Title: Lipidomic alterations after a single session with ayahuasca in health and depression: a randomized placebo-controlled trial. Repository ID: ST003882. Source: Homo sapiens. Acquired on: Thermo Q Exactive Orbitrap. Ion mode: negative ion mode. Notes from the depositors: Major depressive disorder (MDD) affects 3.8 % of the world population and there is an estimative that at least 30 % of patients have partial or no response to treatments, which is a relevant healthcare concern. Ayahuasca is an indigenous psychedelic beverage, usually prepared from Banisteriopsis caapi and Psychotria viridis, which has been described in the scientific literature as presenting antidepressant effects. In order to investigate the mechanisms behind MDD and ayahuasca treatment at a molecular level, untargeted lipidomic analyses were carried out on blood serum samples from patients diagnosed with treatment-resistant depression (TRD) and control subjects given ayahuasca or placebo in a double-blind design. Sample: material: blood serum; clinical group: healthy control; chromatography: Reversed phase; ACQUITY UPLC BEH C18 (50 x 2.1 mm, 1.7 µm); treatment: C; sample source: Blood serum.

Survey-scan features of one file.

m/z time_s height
279.0390 57 2.8e5
243.0621 57 2.7e5
321.0804 57 2.5e5
306.0578 57 2.0e5
225.0617 57 1.6e5
125.0243 57 1.3e5
199.0379 58 3.3e5
149.0455 58 2.8e5
224.0234 58 2.3e5
163.0612 58 1.6e5
263.0180 58 1.4e5
206.0104 58 1.0e5
474.9081 58 8.4e4
221.0666 59 4.1e5
277.1810 59 2.5e5
474.8539 59 2.4e5
496.8901 59 1.6e5
267.0735 59 9.1e4
239.0327 59 8.2e4
275.0263 59 1.9e5
169.1234 59 1.4e5
563.2706 59 9.7e4
467.1920 60 4.2e5
217.0481 60 4.0e5
181.0718 60 4.0e5
135.0315 60 3.5e5
666.0599 60 2.8e5
597.2551 60 1.6e5
219.0454 60 1.5e5
244.0671 60 9.5e4
407.1712 61 1.9e5
433.2080 61 1.5e5
332.8840 61 1.3e5
449.0977 61 9.3e4
136.0166 62 3.2e5
364.2132 62 1.3e5
136.9359 62 8.6e4
358.9455 62 2.7e5
313.1296 62 2.1e5
418.9672 62 2.1e5
309.1742 62 1.9e5
349.1058 62 1.9e5
245.9968 62 1.3e5
283.1188 62 1.2e5
125.9002 62 1.1e5
373.0104 62 1.1e5
135.0452 63 4.1e5
421.1871 63 3.2e5
291.0077 63 1.8e5
262.0697 63 1.7e5
360.1298 63 1.5e5
343.1400 63 1.4e5
240.9454 63 1.2e5
415.1973 63 1.1e5
511.3501 63 9.8e4
351.1028 63 8.9e4
371.1705 63 8.4e4
263.0126 63 8.1e4
414.8871 64 4.1e5
514.3243 64 3.4e5
487.3058 64 2.6e5
149.0607 64 1.9e5
241.1809 64 1.4e5
440.9491 64 1.2e5
376.1247 64 1.2e5
396.8764 64 1.2e5
237.1496 64 9.1e4
316.9245 65 1.7e5
183.1390 65 1.5e5
146.9598 65 1.1e5
389.1819 65 8.3e4
141.0113 65 4.4e5
112.0517 65 3.9e5
144.0454 65 3.2e5
421.2236 65 3.0e5
453.1688 65 2.9e5
313.1811 65 2.7e5
556.8568 65 1.5e5
304.9642 65 1.5e5
480.1875 65 1.3e5
257.0519 65 8.8e4
345.0154 65 8.3e4
146.0247 66 3.4e5
315.1964 66 2.8e5
424.1978 66 1.7e5
393.1716 66 1.2e5
396.1461 66 1.2e5
237.9497 66 1.2e5
353.2000 66 1.1e5
285.0858 67 2.4e5
165.0408 67 2.3e5
341.1392 67 1.3e5
796.3552 67 1.2e5
249.0493 67 9.7e4
793.3811 68 3.0e5
246.0747 68 3.0e5
313.1197 68 1.6e5
769.3363 68 1.3e5
352.9489 68 1.1e5
125.8999 68 1.0e5
158.0611 68 9.5e4
294.0936 68 9.0e4
147.0451 68 8.6e4
188.0460 68 8.2e4
198.0748 69 3.4e5
519.2233 69 1.4e5
212.0652 69 1.2e5
491.2288 69 1.1e5
269.2124 70 2.4e5
356.9763 70 1.1e5
146.9720 70 1.1e5
415.8869 70 1.1e5
170.0434 70 1.8e5
317.2122 70 1.1e5
174.0883 70 8.2e4
144.0277 71 1.8e5
271.2281 71 1.4e5
279.9179 71 8.8e4
239.0958 71 8.1e4
114.0561 72 4.2e5
227.0649 72 3.3e5
196.0591 72 2.1e5
295.2279 72 2.1e5
407.1871 72 1.4e5
293.2125 72 1.3e5
311.2229 72 1.1e5
835.3921 72 1.0e5
131.0825 72 9.7e4
230.0394 73 4.2e5
197.1547 73 2.4e5
141.0612 73 2.1e5
127.0513 73 1.4e5
327.1805 73 1.3e5
534.8204 73 1.1e5
161.9939 73 8.2e4
203.0202 73 1.8e5
410.1620 73 1.3e5
156.9515 73 1.0e5
156.0278 73 8.8e4
104.0354 74 1.2e5
186.0384 74 1.2e5
300.9121 74 8.6e4
200.0541 74 8.5e4
241.1446 74 8.2e4
326.1876 75 4.0e5
189.0130 75 2.0e5
818.5915 75 1.0e5
719.3441 76 3.9e5
722.3190 76 2.0e5
495.2788 76 1.7e5
695.2988 76 1.3e5
257.0519 76 8.5e4
388.1403 77 4.3e5
297.2435 77 3.3e5
118.0511 77 1.6e5
142.0121 77 9.3e4
307.9931 78 2.0e5
246.9942 78 1.1e5
755.0726 79 2.4e5
343.2279 79 2.6e5
223.1704 79 1.1e5
125.9000 79 1.1e5
779.0119 79 8.4e4
736.1380 80 3.6e5
148.9701 80 2.3e5
489.2131 80 2.3e5
233.9783 80 1.4e5
274.9718 81 4.7e5
653.3016 81 2.1e5
140.9723 81 1.9e5
223.0280 81 1.6e5
376.8914 82 1.2e5
295.2279 82 9.2e4
334.9928 82 8.8e4
543.2842 82 8.4e4
465.1684 82 9.6e4
240.0589 82 9.2e4
421.2036 82 8.2e4
238.9940 83 1.8e5
203.0285 83 1.6e5
430.8608 83 1.2e5
352.9381 83 1.1e5
424.1781 83 8.7e4
494.9079 83 8.2e4
346.2024 84 1.3e5
761.3546 84 1.0e5
131.0462 84 8.8e4
412.9051 85 1.9e5
162.9399 85 1.3e5
374.9199 85 8.4e4
625.1642 85 2.4e5
330.9018 85 1.9e5
144.0277 85 1.9e5
654.8083 85 1.2e5
270.9351 86 1.8e5
142.9751 86 1.7e5
689.1772 87 3.6e5
533.2761 87 2.6e5
692.1514 87 9.2e4
354.2652 88 1.2e5
